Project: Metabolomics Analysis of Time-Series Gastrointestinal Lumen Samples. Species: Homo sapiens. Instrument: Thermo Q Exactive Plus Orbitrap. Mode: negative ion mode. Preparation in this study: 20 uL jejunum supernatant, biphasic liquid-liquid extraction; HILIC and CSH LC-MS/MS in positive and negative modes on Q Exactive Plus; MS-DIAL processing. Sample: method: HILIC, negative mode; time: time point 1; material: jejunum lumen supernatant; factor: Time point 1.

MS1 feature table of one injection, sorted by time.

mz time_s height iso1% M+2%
166.8314 359 6.8e4 - -
97.0027 359 6.1e4 - -
146.9369 360 4.7e5 - -
250.0182 360 6.2e4 - -
61.9868 360 3.7e5 - -
116.9268 360 3.6e5 - -
142.0241 360 2.8e5 - -
140.0085 360 1.3e5 - -
102.9551 361 1.2e5 - -
112.9839 362 5.3e5 - -
140.9844 362 1.4e5 - -
112.9840 362 5.5e5 - -
61.9868 362 3.8e5 - -
146.9369 363 4.3e5 - -
140.9844 363 1.5e5 - -
102.9551 364 1.2e5 - -
129.0176 364 7.6e4 - -
94.9790 364 1.3e5 - -
140.9843 365 1.4e5 - -
112.9840 365 5.3e5 - -
146.9369 365 4.6e5 - -
240.9096 365 2.0e5 - -
129.0176 365 8.4e4 - -
145.9400 365 6.0e4 - -
94.9791 366 2.1e5 - -
474.2015 366 1.1e5 30 -
140.9843 366 1.3e5 - -
376.2227 367 3.6e5 21 -
146.9369 368 4.4e5 - -
140.9843 368 1.4e5 - -
190.0706 368 7.2e4 - -
226.0475 368 6.7e4 - -
87.0071 369 1.1e5 - -
220.8519 370 7.8e4 - -
187.0364 370 5.5e4 - -
126.8793 370 1.3e5 - -
179.0546 370 1.1e5 - -
129.0176 370 7.5e4 - -
151.0595 370 6.1e4 - -
215.0314 370 4.6e5 - -
217.0285 370 1.6e5 8 -
477.2699 372 6.3e4 34 -
116.9269 372 3.4e5 - -
365.0742 372 8.0e4 13 24
243.1702 372 3.5e5 14 -
61.9868 372 3.7e5 - -
140.9844 372 1.5e5 - -
376.2226 373 1.5e5 23 -
185.0552 373 8.5e4 - -
239.0428 373 5.3e4 - -
146.9369 373 4.2e5 - -
136.9081 373 9.4e4 - -
65.0129 373 1.9e5 - -
140.9844 373 1.5e5 - -
273.0373 375 8.1e4 - -
230.8808 375 7.4e4 - -
116.9268 375 3.8e5 - -
129.0176 375 7.3e4 - -
182.8949 376 5.8e4 - -
464.2998 376 3.1e5 28 6
126.8793 377 1.2e5 - -
98.9051 377 8.3e4 - -
129.0176 377 6.9e4 - -
116.9268 377 3.7e5 - -
140.9844 377 1.5e5 - -
222.8489 377 5.6e4 - -
161.8408 377 7.7e4 19 -
514.2824 377 1.5e5 32 -
94.9237 377 8.4e4 - -
98.9051 378 8.3e4 - -
158.8451 378 1.5e5 - -
413.2753 378 5.0e4 32 -
187.0178 378 7.6e4 - -
129.0176 379 6.9e4 - -
389.0855 379 8.3e4 17 33
157.0351 379 7.4e4 - -
364.1996 380 8.5e4 - -
116.9269 380 3.5e5 - -
365.0744 381 6.2e4 18 33
367.1019 381 2.4e5 - -
129.0176 381 7.3e4 - -
229.9359 381 6.4e4 - -
128.9579 381 5.1e4 - -
550.2686 381 5.1e4 30 -
102.9471 382 1.3e5 - -
174.0503 382 9.7e4 - -
195.0496 382 8.8e4 - -
98.9052 382 7.7e4 - -
261.0606 382 6.3e4 13 -
185.0440 382 5.1e4 - -
184.0792 382 3.3e5 10 -
191.0546 382 2.4e5 9 -
140.9844 382 1.5e5 - -
210.0272 382 8.9e4 - -
115.9190 382 8.5e4 - -
129.0177 382 7.3e4 - -
212.0243 382 6.1e4 - -
131.0333 382 5.5e4 - -
142.9970 382 6.6e4 - -
196.9929 382 5.2e4 - -
165.0209 382 1.1e5 - -
84.0074 382 1.0e5 - -
253.0918 382 9.8e4 - -
149.0439 382 8.0e4 - -
299.0972 382 6.2e4 - -
119.0153 382 5.1e4 - -
116.9269 383 3.1e5 - -
289.0684 383 4.3e5 11 29
287.0528 383 2.8e5 - -
170.9953 383 2.1e5 6 4
289.0497 383 9.2e4 - -
116.9269 384 3.3e5 - -
87.0071 384 1.1e5 - -
445.2440 384 1.1e5 22 -
84.0074 384 8.9e4 - -
365.0743 384 7.1e4 13 30
129.0176 384 7.0e4 - -
116.9269 385 3.7e5 - -
102.9554 385 1.9e5 - -
61.9868 385 4.0e5 - -
392.2177 385 7.1e4 22 -
146.9370 386 3.4e5 - -
359.0738 386 5.9e4 - -
140.9844 387 1.4e5 - -
185.0207 387 2.3e5 - -
102.9552 387 2.1e5 - -
261.1268 387 5.3e4 - -
92.9263 387 1.8e5 - -
220.8519 387 7.4e4 - -
222.8489 387 5.3e4 - -
92.9263 388 1.9e5 - -
104.9522 388 7.4e4 - -
116.9269 388 3.9e5 - -
129.0177 388 6.6e4 - -
140.9843 388 1.4e5 - -
203.0659 389 2.7e5 8 -
239.0428 389 1.1e5 8 28
98.9052 390 7.1e4 - -
94.9234 390 1.3e5 - -
61.9868 391 3.8e5 - -
140.9844 391 1.4e5 - -
129.0177 391 7.0e4 - -
116.9269 391 4.2e5 - -
146.9370 391 3.1e5 - -
140.9843 391 1.3e5 - -
116.9269 392 4.0e5 - -
326.2072 392 1.0e5 19 -
258.0375 392 1.6e5 - -
94.9234 392 1.4e5 - -
140.9844 392 1.3e5 - -
126.8793 392 1.2e5 - -
92.9263 393 1.8e5 - -
389.0855 393 1.1e5 17 31
655.2868 393 1.2e5 34 -
87.0071 394 9.6e4 - -
116.9269 395 4.1e5 - -
102.9552 395 2.3e5 - -
92.9263 395 2.0e5 - -
94.9234 395 1.5e5 - -
98.9052 395 7.0e4 - -
115.9190 395 7.9e4 - -
140.9844 396 1.3e5 - -
84.0074 396 6.5e4 - -
314.2074 396 1.5e5 20 -
129.0176 396 6.3e4 - -
116.9269 396 4.4e5 - -
140.9843 397 1.2e5 - -
150.0405 397 9.8e4 - -
239.0428 397 1.1e5 - -
273.0373 397 9.4e4 - -
140.9844 398 1.3e5 - -
61.9868 398 3.5e5 - -
421.1866 398 1.1e5 26 -
140.0085 399 1.4e5 - -
99.0183 399 5.4e4 - -
189.0502 399 5.4e4 - -
142.0241 399 1.9e5 5 -
203.0659 399 1.7e5 10 -
65.0129 399 1.6e5 - -
97.0027 399 6.9e4 - -
229.0332 399 5.4e4 - -
146.9370 399 2.6e5 - -
116.9269 400 4.2e5 - -
94.9234 401 1.4e5 - -
115.9190 401 8.5e4 - -
166.0164 401 6.0e4 - -
359.0737 402 6.7e4 16 34
146.9370 402 2.3e5 - -
258.9146 402 6.3e4 - -
314.2074 403 2.0e5 17 -
116.9269 403 4.2e5 - -
116.9268 404 4.1e5 - -
129.0177 404 6.8e4 - -
365.0742 404 2.0e5 15 29
286.9108 404 1.0e5 - -
412.1863 404 7.8e4 21 -
375.1030 404 5.6e4 16 -
182.0304 405 5.2e5 6 -
94.9789 405 8.4e4 - -
273.8900 405 7.7e4 - -
